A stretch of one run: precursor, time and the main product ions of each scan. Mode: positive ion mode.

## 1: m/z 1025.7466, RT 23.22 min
**vs 60-100%** 1025.7460
**s 25-60%** 1023.7311

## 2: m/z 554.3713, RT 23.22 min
**vs 60-100%** 554.3718

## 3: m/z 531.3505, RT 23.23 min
**vs 60-100%** 531.3505
**m 5-25%** 531.3860
**w 0-5%** 530.3804

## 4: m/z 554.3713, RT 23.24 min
**vs 60-100%** 554.3715

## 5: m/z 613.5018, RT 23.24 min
**vs 60-100%** 613.5018
**m 5-25%** 611.4139	611.9146

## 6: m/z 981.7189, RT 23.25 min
**vs 60-100%** 981.7214
**s 25-60%** 979.7074
**w 0-5%** 90.9766	129.9884	226.9521	430.9169

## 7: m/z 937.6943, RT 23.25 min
**vs 60-100%** 937.6955
**s 25-60%** 935.6810
**w 0-5%** 90.9771

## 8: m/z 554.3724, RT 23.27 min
**vs 60-100%** 554.3721
**w 0-5%** 552.3588

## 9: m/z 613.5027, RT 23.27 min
**vs 60-100%** 613.5012
**m 5-25%** 611.4152	611.9154

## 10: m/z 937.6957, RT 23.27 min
**vs 60-100%** 937.6945
**s 25-60%** 935.6792
**w 0-5%** 90.9764	226.9515	869.7537

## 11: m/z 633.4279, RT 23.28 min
**vs 60-100%** 633.4266
**s 25-60%** 226.9520
**m 5-25%** 90.9768	158.9644	362.9275
**w 0-5%** 227.9550	294.9399

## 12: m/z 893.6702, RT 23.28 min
**vs 60-100%** 893.6680
**s 25-60%** 891.6538
**m 5-25%** 226.9503
**w 0-5%** 90.9772

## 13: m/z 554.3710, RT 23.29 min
**vs 60-100%** 554.3714
**w 0-5%** 226.9529	552.3589	552.3929

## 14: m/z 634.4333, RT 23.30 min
**vs 60-100%** 634.4335
**m 5-25%** 90.9766	226.9517
**w 0-5%** 158.9633	294.9378	362.9268	430.9151	632.4234	632.9203

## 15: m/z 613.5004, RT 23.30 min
**vs 60-100%** 613.5011
**m 5-25%** 611.4119	611.9159

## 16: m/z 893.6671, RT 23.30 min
**vs 60-100%** 893.6667
**s 25-60%** 891.6529
**m 5-25%** 90.9770	226.9524
**w 0-5%** 265.9613

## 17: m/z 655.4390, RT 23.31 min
**vs 60-100%** 655.4390
**w 0-5%** 309.2793	554.3729

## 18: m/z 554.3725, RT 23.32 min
**vs 60-100%** 554.3712
**w 0-5%** 552.3914

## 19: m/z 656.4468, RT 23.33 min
**vs 60-100%** 656.4474
**w 0-5%** 554.3710	654.4328	654.9335

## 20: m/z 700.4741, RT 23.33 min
**vs 60-100%** 700.4725
**s 25-60%** 226.9516
**m 5-25%** 90.9767	294.9393	362.9262	430.9125	633.4267	633.9291	634.4337	634.9349
**w 0-5%** 158.9636	667.4429	667.9413

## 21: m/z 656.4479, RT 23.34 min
**vs 60-100%** 656.4476
**w 0-5%** 226.9518	309.2799	554.3715

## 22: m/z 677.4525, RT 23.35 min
**vs 60-100%** 677.4532
**w 0-5%** 642.4309	643.4390

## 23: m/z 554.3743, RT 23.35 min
**vs 60-100%** 554.3715
**w 0-5%** 552.3937

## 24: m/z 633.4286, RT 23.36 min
**vs 60-100%** 633.4263
**s 25-60%** 226.9518
**m 5-25%** 90.9768	362.9261
**w 0-5%** 158.9649	294.9408	430.9139

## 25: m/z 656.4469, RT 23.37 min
**vs 60-100%** 656.4473
**w 0-5%** 226.9524	309.2813	654.9305

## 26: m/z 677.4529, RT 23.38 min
**vs 60-100%** 677.4528
**w 0-5%** 612.4207

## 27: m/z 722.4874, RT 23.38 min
**vs 60-100%** 722.4867
**m 5-25%** 655.4398	656.4474	656.9478
**w 0-5%** 226.9519	589.4029	655.9382	657.4525	689.4557

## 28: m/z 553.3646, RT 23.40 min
**vs 60-100%** 553.3641
**m 5-25%** 551.3558
**w 0-5%** 226.9513

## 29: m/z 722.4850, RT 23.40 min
**vs 60-100%** 722.4857
**m 5-25%** 656.4435
**w 0-5%** 90.9768	226.9523	655.4357	655.9409	656.9483

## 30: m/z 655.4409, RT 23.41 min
**vs 60-100%** 655.4388

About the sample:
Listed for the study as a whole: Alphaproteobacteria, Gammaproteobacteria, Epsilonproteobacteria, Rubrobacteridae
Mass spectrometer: maXis
Sample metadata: method: C18 reversed phase, positive ESI, maXis QToF; extract: acetone extract of biomass; material: bacterial cells
Study: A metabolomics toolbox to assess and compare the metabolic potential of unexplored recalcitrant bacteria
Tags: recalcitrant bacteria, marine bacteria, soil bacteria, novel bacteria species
